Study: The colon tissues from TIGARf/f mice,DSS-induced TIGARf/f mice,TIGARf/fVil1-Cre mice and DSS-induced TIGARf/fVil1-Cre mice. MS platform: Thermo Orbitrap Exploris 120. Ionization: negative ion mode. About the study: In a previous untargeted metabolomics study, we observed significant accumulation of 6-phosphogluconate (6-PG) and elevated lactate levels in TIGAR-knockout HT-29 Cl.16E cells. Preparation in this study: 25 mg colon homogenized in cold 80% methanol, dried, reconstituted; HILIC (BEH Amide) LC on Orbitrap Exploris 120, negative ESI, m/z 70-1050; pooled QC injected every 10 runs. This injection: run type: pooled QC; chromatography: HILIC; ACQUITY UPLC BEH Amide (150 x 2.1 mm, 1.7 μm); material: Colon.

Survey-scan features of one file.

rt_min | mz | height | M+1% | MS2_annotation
1.12 | 303.2330 | 4.2e8 | 21 |
1.12 | 281.2486 | 2.6e8 | 20 |
1.12 | 385.2355 | 1.2e7 | 26 |
1.12 | 365.2669 | 9.3e6 | 24 |
1.12 | 363.2512 | 8.2e6 | 24 |
1.12 | 609.4864 | 7.5e6 | 44 |
1.12 | 629.4547 | 7.3e6 | 44 |
1.12 | 116.9286 | 6.3e6 | - |
1.12 | 607.4712 | 6.3e6 | 35 |
1.12 | 587.5023 | 4.3e6 | - |
1.12 | 631.4706 | 4.2e6 | 49 |
1.12 | 388.2100 | 3.9e6 | - |
1.12 | 259.2431 | 3.2e6 | - |
1.12 | 395.2435 | 2.7e6 | - |
1.12 | 368.2205 | 1.3e6 | 18 |
1.12 | 401.2096 | 1.2e6 | - |
1.12 | 381.2407 | 1.2e6 | - |
1.13 | 283.2642 | 3.6e8 | 20 |
1.13 | 202.0788 | 1.5e7 | 13 |
1.13 | 299.2016 | 4.7e6 | - |
1.13 | 203.0869 | 3.7e6 | - |
1.13 | 585.4864 | 3.1e6 | - |
1.13 | 379.2513 | 1.8e6 | - |
1.13 | 368.2415 | 1.5e6 | - |
1.14 | 279.2330 | 2.3e8 | 20 |
1.14 | 301.2174 | 7.6e6 | - |
1.14 | 361.2355 | 7.6e6 | 25 |
1.14 | 269.2486 | 6.1e6 | 23 |
1.14 | 267.2329 | 2.6e6 | - |
1.14 | 581.4556 | 2.1e6 | - |
1.14 | 207.1390 | 1.9e6 | - |
1.15 | 327.2330 | 1.8e8 | 24 |
1.15 | 277.2173 | 1.1e7 | 18 |
1.15 | 409.2355 | 7.6e6 | 31 |
1.15 | 605.4550 | 5.5e6 | 40 |
1.15 | 412.2100 | 2.9e6 | - |
1.15 | 225.1496 | 2.7e6 | - |
1.15 | 557.4550 | 2.4e6 | 42 |
1.15 | 299.0266 | 1.2e6 | - |
1.15 | 255.2329 | 8.2e8 | 17 |
1.15 | 533.4550 | 1.4e7 | 36 | C32H62NaO4-
1.15 | 351.2203 | 3.2e6 | 17 |
1.15 | 341.2692 | 2.2e6 | - |
1.15 | 178.0509 | 2.0e6 | - |
1.15 | 549.4291 | 1.5e6 | - |
1.16 | 253.2174 | 4.9e7 | 18 |
1.16 | 337.2361 | 3.5e7 | 18 |
1.16 | 353.2093 | 3.8e6 | 18 |
1.16 | 340.2106 | 3.3e6 | 13 |
1.16 | 335.2205 | 2.8e6 | - |
1.16 | 615.4579 | 2.8e6 | 47 |
1.16 | 320.2207 | 2.7e6 | - |
1.16 | 419.2386 | 2.1e6 | 20 |
1.16 | 531.4391 | 1.7e6 | - |
1.17 | 241.2173 | 1.2e7 | 16 |
1.17 | 200.0829 | 8.5e6 | 13 | C11H10N3O-
1.17 | 251.2018 | 2.1e6 | 14 |
1.17 | 323.2204 | 1.7e6 | - |
1.17 | 172.0642 | 1.4e6 | - |
1.18 | 235.0827 | 3.2e6 | - |
1.18 | 269.0456 | 1.9e6 | - |
1.18 | 361.1322 | 1.4e6 | 28 |
1.19 | 227.2016 | 5.4e7 | 16 |
1.19 | 309.2048 | 8.8e6 | 16 |
1.19 | 391.2073 | 1.3e6 | - |
1.20 | 225.1860 | 5.1e6 | 15 |
1.21 | 653.3013 | 3.3e6 | 36 |
1.21 | 297.2436 | 3.0e6 | 20 |
1.21 | 213.1860 | 2.6e6 | 16 |
1.22 | 223.1704 | 4.2e6 | 15 |
1.22 | 249.1860 | 2.4e6 | - |
1.23 | 228.0779 | 3.0e6 | 14 | C12H10N3O2-
1.24 | 199.1704 | 1.6e7 | 13 |
1.24 | 233.0125 | 4.1e6 | - | C8H9O6S-
1.24 | 281.1735 | 3.5e6 | - |
1.24 | 82.9541 | 1.5e6 | - |
1.25 | 323.2228 | 7.7e6 | 21 | C19H31O4-
1.26 | 269.2123 | 3.7e6 | 16 |
1.26 | 185.1547 | 3.5e6 | 11 |
1.26 | 279.1966 | 1.5e6 | - |
1.26 | 121.0295 | 1.4e6 | 7 |
1.27 | 277.1809 | 2.6e7 | 19 |
1.27 | 359.1834 | 2.9e6 | - |
1.27 | 143.1078 | 1.8e6 | - |
1.27 | 209.9490 | 1.6e6 | 15 |
1.27 | 381.1655 | 1.3e6 | - |
1.28 | 243.8993 | 5.3e6 | - |
1.29 | 245.8948 | 2.2e6 | - |
1.30 | 171.1390 | 6.6e6 | 11 |
1.30 | 253.0506 | 2.9e6 | - |
1.30 | 299.2592 | 2.3e6 | 20 |
1.30 | 253.1426 | 1.9e6 | 11 |
1.30 | 219.0775 | 1.4e6 | - |
1.32 | 319.2279 | 7.1e6 | 21 |
1.33 | 295.2278 | 4.1e6 | 20 | C18H31O3-
1.34 | 157.1234 | 1.8e7 | 10 | C9H17O2-
1.34 | 239.1275 | 3.9e6 | 10 |
1.34 | 434.2367 | 2.5e6 | 29 |
1.35 | 865.5020 | 5.1e7 | 55 |
1.35 | 841.5020 | 1.5e7 | 51 | PG 42:10, C48H75O10P [M-H]-
1.35 | 388.2522 | 4.6e6 | - |
1.35 | 195.1390 | 3.4e6 | - |
1.35 | 410.2367 | 3.2e6 | - |
1.35 | 297.2435 | 2.7e6 | 19 |
1.35 | 947.5051 | 2.4e6 | 51 |
1.35 | 96.1678 | 2.4e6 | - |
1.35 | 249.1526 | 2.4e6 | - |
1.36 | 817.5023 | 2.4e7 | 52 | PG 40:8, C46H75O10P [M-H]-
1.36 | 819.5164 | 1.4e7 | 47 |
1.36 | 843.5163 | 1.0e7 | 48 |
1.36 | 271.2279 | 5.0e6 | 16 |
1.36 | 218.0458 | 4.2e6 | 13 | C11H8NO4-
1.36 | 386.2365 | 3.3e6 | 26 |
1.36 | 815.4865 | 1.9e6 | 50 |
1.36 | 793.5021 | 9.9e6 | 43 | PG 38:6, C44H75O10P [M-H]-
1.36 | 795.5164 | 4.7e6 | 43 |
1.36 | 362.2364 | 4.4e6 | - |
1.36 | 771.5164 | 3.5e6 | 44 |
1.36 | 791.4859 | 2.6e6 | 46 |
1.36 | 143.1078 | 2.2e6 | - |
1.36 | 255.1238 | 1.4e6 | - |
1.36 | 93.0207 | 1.3e6 | - |
1.36 | 212.0200 | 1.2e6 | - |
1.36 | 557.4576 | 1.2e6 | 45 |
1.37 | 433.3448 | 3.8e7 | 26 | C24H50O4P-
1.37 | 137.0244 | 8.6e6 | - |
1.37 | 769.5021 | 7.0e6 | 48 | PG 36:4, C42H75O10P [M-H]-
1.37 | 279.1965 | 4.9e6 | - |
1.37 | 269.2122 | 4.8e6 | 17 | C16H29O3-
1.37 | 767.4859 | 1.3e6 | 35 |
1.37 | 225.0077 | 1.2e6 | - |
1.38 | 171.0121 | 7.6e6 | - |
1.38 | 153.9816 | 2.3e6 | - |
1.38 | 309.1708 | 2.3e6 | 16 |
1.38 | 371.1528 | 2.2e6 | 19 |
1.38 | 515.3482 | 1.6e6 | - |
1.38 | 445.1865 | 1.6e6 | 24 |
1.38 | 270.1347 | 1.6e6 | - |
1.39 | 293.1759 | 8.8e7 | 19 |
1.39 | 236.1054 | 2.1e7 | 13 |
1.39 | 221.1547 | 1.1e7 | 15 |
1.39 | 375.1784 | 9.3e6 | 21 |
1.39 | 216.0778 | 6.1e6 | - |
1.39 | 378.1529 | 4.0e6 | 20 |
1.39 | 202.0788 | 3.5e6 | 14 |
1.39 | 736.5193 | 3.5e6 | - |
1.39 | 177.0405 | 2.8e6 | - |
1.39 | 299.2592 | 2.6e6 | 20 |
1.39 | 220.1467 | 2.0e6 | - |
1.39 | 457.1819 | 1.9e6 | 25 |
1.42 | 141.0169 | 7.2e6 | 5 |
1.42 | 217.0618 | 2.8e6 | 10 |
1.42 | 180.0163 | 1.4e6 | 6 |
1.43 | 85.0043 | 1.4e6 | - |
1.44 | 241.0731 | 2.2e7 | 13 |
1.44 | 323.0762 | 2.5e6 | 13 |
1.44 | 326.0507 | 1.3e6 | 12 |
1.45 | 110.9758 | 1.6e6 | - |
1.51 | 146.9660 | 7.6e6 | - |
1.51 | 209.9490 | 6.4e6 | 12 |
1.51 | 244.8971 | 5.7e6 | - |
1.51 | 198.9042 | 4.3e6 | - |
1.51 | 225.9266 | 2.8e6 | - |
1.51 | 231.9435 | 1.5e6 | - |
1.60 | 85.0043 | 1.3e6 | - |
1.63 | 189.0669 | 1.2e6 | 13 | C10H9N2O2-
1.65 | 349.1035 | 2.0e6 | 17 |
1.65 | 171.0564 | 1.2e6 | 12 | C10H7N2O-
1.66 | 293.1759 | 7.7e6 | 18 |
1.66 | 236.1054 | 1.7e6 | 15 |
1.66 | 375.1784 | 1.3e6 | 22 |
1.69 | 249.0880 | 1.0e7 | 13 |
1.69 | 291.0987 | 8.6e6 | 16 | C14H15N2O5-
1.69 | 241.0731 | 1.8e6 | 13 | C12H9N4O2-
1.70 | 120.0316 | 1.4e6 | 6 |
1.77 | 593.1301 | 1.8e6 | 34 |
1.83 | 85.0043 | 1.4e6 | - |
1.87 | 231.0775 | 9.3e6 | 13 | C12H11N2O3-
1.92 | 129.0193 | 3.8e6 | - | C5H5O4-
1.96 | 141.0169 | 5.5e6 | - |
1.96 | 207.0510 | 1.3e6 | 10 |
1.97 | 129.0194 | 6.0e6 | 6 | C5H5O4-
1.98 | 230.0935 | 4.1e6 | 14 | C12H12N3O2-
1.99 | 120.0316 | 1.6e6 | 5 |
2.01 | 116.9286 | 2.1e6 | - |
2.03 | 85.0043 | 1.2e6 | - |
2.06 | 116.9286 | 2.0e6 | - |
2.07 | 120.0316 | 1.8e6 | - |
2.08 | 79.9573 | 2.1e6 | - |
2.11 | 147.0299 | 1.8e7 | 5 |
2.11 | 129.0194 | 4.0e6 | 6 | C5H5O4-
2.11 | 158.0611 | 1.7e6 | - |
2.11 | 99.0088 | 1.3e6 | - |
2.12 | 116.9286 | 2.0e6 | - |
2.14 | 134.0473 | 1.5e6 | 6 | C5H4N5-
2.14 | 296.0823 | 1.4e6 | 12 |
2.15 | 85.0043 | 1.2e6 | - |
2.16 | 112.0233 | 1.7e6 | - |
2.17 | 119.9761 | 7.7e7 | 2 | C2H2NO3S-
2.17 | 79.9573 | 3.1e6 | - |
2.17 | 204.9537 | 1.8e6 | - |
2.17 | 93.0207 | 1.2e6 | - |
2.18 | 202.0788 | 3.3e6 | 10 |
2.19 | 243.8993 | 2.2e7 | 1 |
2.19 | 198.9042 | 2.0e6 | - |
2.20 | 111.0200 | 5.1e7 | 5 |
2.20 | 244.8971 | 2.9e6 | - |
2.20 | 193.0231 | 1.2e6 | 10 |
2.21 | 245.0292 | 2.5e6 | 7 |
2.21 | 269.0092 | 2.0e6 | 9 |
2.23 | 116.9286 | 1.9e6 | - |
2.24 | 121.9719 | 2.0e6 | - |
2.26 | 120.0316 | 1.7e6 | - |
2.26 | 296.0823 | 1.4e6 | - |
2.26 | 287.9943 | 1.4e6 | - |
2.27 | 85.0043 | 1.3e6 | - |
2.35 | 72.9931 | 4.0e6 | 3 |
2.35 | 242.1762 | 2.3e6 | 14 | C13H24NO3-
2.37 | 241.0830 | 2.5e6 | 12 | C10H13N2O5-
2.37 | 351.2172 | 1.5e6 | 25 |
2.38 | 85.0043 | 1.3e6 | - |
2.38 | 120.0316 | 1.8e6 | - |
2.40 | 864.5756 | 1.7e6 | 54 | PC 38:6, C46H80NO8P [M+CH3COO]-
2.44 | 85.0043 | 1.5e6 | - |
2.51 | 116.9286 | 1.7e6 | - |
2.52 | 183.0663 | 3.4e7 | 10 |
2.52 | 194.0129 | 2.8e7 | 5 | C5H8NO5S-
2.53 | 139.0765 | 2.0e6 | 9 |
2.53 | 299.0062 | 1.2e6 | - |
2.53 | 116.9286 | 1.6e6 | - |
2.54 | 120.0316 | 1.9e6 | - |
2.55 | 840.5756 | 3.7e6 | 51 |
2.57 | 120.0316 | 1.7e6 | - |
2.57 | 842.5891 | 1.7e6 | 42 |
2.64 | 240.9696 | 4.2e6 | - |
2.64 | 244.9652 | 1.6e6 | 9 |
2.65 | 242.9665 | 2.3e6 | - |
2.67 | 80.9168 | 3.1e6 | - |
2.67 | 78.9189 | 2.9e6 | - |
2.67 | 816.5754 | 1.9e6 | 46 | PC 34:2, C42H80NO8P [M+CH3COO]-
2.67 | 214.7831 | 1.7e6 | - |
2.67 | 216.7806 | 1.4e6 | 6 |
2.67 | 241.8022 | 1.2e6 | - |
2.68 | 223.9543 | 3.7e6 | - |
2.68 | 218.9583 | 2.2e6 | - |
2.70 | 210.0078 | 2.1e6 | 6 | C5H8NO6S-
2.70 | 135.0452 | 1.4e6 | 10 | C8H7O2-
2.71 | 227.0674 | 1.9e6 | 11 | C9H11N2O5-
2.74 | 235.9735 | 4.9e6 | - |
2.79 | 89.0244 | 1.4e6 | - | C3H5O3-
2.81 | 225.9512 | 2.1e6 | - |
2.81 | 85.0043 | 1.5e6 | - |
2.81 | 217.9605 | 1.4e6 | - |
2.81 | 206.9390 | 1.4e6 | - |
2.84 | 120.0316 | 1.7e6 | - |
2.85 | 113.0244 | 2.0e6 | - | C5H5O3-
2.85 | 85.0295 | 1.9e6 | - | C4H5O2-
2.85 | 89.0244 | 1.5e6 | 4 | C3H5O3-
2.85 | 87.0087 | 1.5e6 | 6 | C3H3O3-
2.85 | 213.0517 | 1.4e6 | 8 |
2.85 | 116.9286 | 1.3e6 | - |
2.85 | 218.0064 | 1.2e6 | - |
2.85 | 112.9993 | 1.2e6 | - |
2.86 | 401.0874 | 1.8e6 | 25 |
2.89 | 511.3500 | 7.0e6 | - |
2.89 | 227.9500 | 1.4e6 | - |
2.89 | 494.3346 | 1.2e6 | 31 |
2.90 | 116.9286 | 1.4e6 | - |
2.92 | 217.0030 | 1.7e7 | - |
2.92 | 234.9758 | 5.5e6 | - |
2.92 | 201.0255 | 3.1e6 | - |
2.92 | 236.9711 | 2.1e6 | - |
2.94 | 391.2849 | 3.7e6 | 25 |
2.94 | 120.0316 | 1.7e6 | - |
2.97 | 141.0170 | 5.6e6 | - |
2.99 | 286.2388 | 1.8e6 | 16 |
2.99 | 864.5756 | 1.8e6 | 54 | PC 38:6, C46H80NO8P [M+CH3COO]-
3.00 | 487.3054 | 6.6e6 | 26 |
3.00 | 187.0374 | 4.5e6 | 8 | C7H3N6O-
3.01 | 514.3244 | 2.6e7 | 27 |
3.01 | 512.3533 | 2.0e6 | 19 |
3.02 | 840.5755 | 4.0e6 | 52 |
3.02 | 85.0043 | 1.5e6 | - |
3.02 | 401.0874 | 1.2e6 | 23 |
3.02 | 93.0207 | 1.2e6 | - |
3.06 | 842.5898 | 1.7e6 | 47 |
3.09 | 120.0316 | 1.5e6 | - |
3.10 | 129.0558 | 2.0e6 | 7 | C6H9O3-
3.11 | 816.5757 | 2.3e6 | 49 | PC 34:2, C42H80NO8P [M+CH3COO]-
3.16 | 219.9775 | 1.8e6 | - |
3.20 | 216.8804 | 1.3e6 | - |
3.24 | 146.9660 | 3.3e6 | - |
3.27 | 80.9651 | 1.4e6 | - |
3.29 | 163.0183 | 4.8e7 | 5 | C4H7N2O3S-
3.29 | 136.0074 | 2.7e7 | 3 | C3H6NO3S-
3.29 | 349.0252 | 9.4e6 | 8 |
3.29 | 247.9959 | 6.8e6 | 5 |
3.29 | 197.8522 | 3.8e6 | 8 |
3.29 | 195.8552 | 2.7e6 | - |
3.29 | 321.0075 | 2.1e6 | 12 |
3.29 | 291.8892 | 2.0e6 | - |
3.29 | 445.9589 | 2.0e6 | 21 |
3.29 | 245.0213 | 1.8e6 | - |
3.29 | 418.9398 | 1.7e6 | - |
3.29 | 120.0316 | 1.7e6 | 6 |
3.29 | 419.9377 | 1.5e6 | - |
3.29 | 220.9769 | 1.4e6 | - |
3.29 | 420.9359 | 1.3e6 | - |
3.29 | 535.0331 | 1.3e6 | 15 |
3.29 | 293.8861 | 1.3e6 | - |
3.29 | 93.0207 | 1.2e6 | - |
3.29 | 298.8820 | 1.2e6 | - |
3.32 | 209.9491 | 3.6e6 | 13 |
3.34 | 225.9267 | 1.2e6 | - |
3.35 | 245.8948 | 4.7e6 | - |
3.39 | 243.8994 | 1.2e7 | 0 |
3.39 | 120.0316 | 1.5e6 | - |
3.39 | 85.0043 | 1.4e6 | - |
3.39 | 216.8804 | 1.3e6 | - |
3.48 | 134.0473 | 4.9e6 | 6 |
3.48 | 122.9758 | 2.7e6 | - | C2H3O4S-
3.53 | 286.0933 | 3.3e6 | 13 | C12H16NO7-
3.53 | 304.1038 | 1.8e6 | - |
3.57 | 281.2486 | 1.2e6 | 18 |
3.60 | 367.0989 | 1.7e7 | 13 |
3.60 | 340.0798 | 4.3e6 | 13 |
3.60 | 428.0864 | 1.6e6 | 19 |
3.63 | 528.2731 | 1.4e6 | 30 | C26H43NO8P-
3.66 | 170.8332 | 1.1e7 | 5 |
3.66 | 168.8363 | 7.3e6 | - |
3.66 | 174.8287 | 3.1e6 | - |
3.67 | 120.0316 | 1.3e6 | - |
3.71 | 243.0622 | 1.6e7 | 10 |
3.71 | 279.0389 | 6.6e6 | 10 |
3.71 | 306.0579 | 2.9e6 | 11 |
3.71 | 200.0564 | 1.8e6 | 10 |
3.72 | 122.9758 | 6.4e6 | 2 | C2H3O4S-
3.73 | 134.0472 | 2.4e6 | 5 | C5H4N5-
3.73 | 266.0895 | 2.3e6 | 11 |
3.74 | 85.0043 | 1.8e6 | - |
3.75 | 202.0788 | 3.1e6 | - |
3.75 | 120.0316 | 1.7e6 | 6 | C4H2N5-
3.75 | 720.5028 | 1.6e6 | 44 |
3.76 | 740.4926 | 4.9e7 | 41 |
3.76 | 713.4736 | 3.5e7 | 42 |
3.76 | 737.5181 | 1.5e7 | 43 |
3.76 | 582.3776 | 4.9e6 | 35 | LPC 18:0, C26H54NO7P [M+CH3COO]-
3.76 | 82.2776 | 2.5e6 | - |
3.76 | 801.4802 | 2.0e6 | 42 |
3.76 | 79.2754 | 1.8e6 | - |
3.79 | 135.0313 | 9.6e6 | 5 | C5H3N4O-
3.80 | 146.9660 | 2.8e6 | - |
3.82 | 554.3463 | 9.4e6 | 30 | C26H53NO9P-
3.84 | 565.3624 | 2.9e6 | 31 |
3.84 | 602.3463 | 2.0e6 | 31 |
3.84 | 120.0316 | 1.5e6 | - | C4H2N5-
3.84 | 85.0043 | 1.4e6 | - |
3.84 | 508.3406 | 1.3e6 | 27 |
3.85 | 582.3775 | 3.3e7 | 30 | LPC 18:0, C26H54NO7P [M+CH3COO]-
3.86 | 580.3620 | 5.9e6 | 30 |
3.87 | 568.3620 | 1.8e6 | 31 |
3.89 | 578.3463 | 6.7e6 | 32 |
3.89 | 87.0087 | 2.3e6 | 3 | C3H3O3-
3.90 | 554.3462 | 6.9e7 | 29 |
3.90 | 537.3310 | 5.2e6 | 28 |
3.90 | 557.3208 | 1.9e6 | 26 |
3.90 | 462.2988 | 1.8e6 | 30 | C23H46NO6P [M-H]-
3.90 | 530.3017 | 1.7e6 | 28 |
3.90 | 636.3492 | 1.7e6 | 31 |
3.90 | 480.3092 | 3.9e6 | 26 |
3.91 | 540.3305 | 1.6e6 | 30 |
3.92 | 552.3306 | 1.3e6 | 31 |
3.93 | 436.2829 | 3.4e6 | 24 | C21H43NO6P-
3.94 | 243.8993 | 2.3e6 | - |
3.96 | 526.3151 | 1.3e6 | 27 |
3.99 | 524.2781 | 1.2e6 | 32 | LPE 22:6, C27H44NO7P [M-H]-
4.01 | 480.3094 | 4.8e6 | 26 |
4.01 | 500.2781 | 3.1e6 | 25 |
4.02 | 120.0316 | 1.4e6 | 6 | C4H2N5-
4.03 | 478.2937 | 3.5e6 | 27 |
4.07 | 452.2779 | 4.7e6 | 23 | LPE 16:0, C21H44NO7P [M-H]-
4.07 | 120.0316 | 1.3e6 | - | C4H2N5-
4.09 | 85.0043 | 1.5e6 | - |
4.10 | 120.0316 | 1.3e6 | - | C4H2N5-
4.19 | 120.0316 | 1.3e6 | - |
4.20 | 157.0367 | 1.4e6 | 5 |
4.27 | 161.0092 | 1.4e6 | 5 | C5H5O6-
4.32 | 85.0043 | 1.3e6 | - |
4.34 | 199.8499 | 1.7e6 | - |
4.36 | 166.0180 | 1.2e6 | - |
4.39 | 195.8552 | 2.1e6 | - |
4.40 | 141.0169 | 4.7e6 | - |
4.46 | 188.0829 | 1.5e6 | 12 | C10H10N3O-
4.47 | 255.0259 | 1.4e6 | 10 |
4.48 | 141.0169 | 4.5e6 | - |
4.48 | 197.8522 | 2.8e6 | - |
4.50 | 243.8993 | 3.4e6 | - |
4.50 | 245.8948 | 1.4e6 | - |
4.50 | 261.8925 | 1.3e6 | - |
4.50 | 216.8804 | 1.3e6 | - |
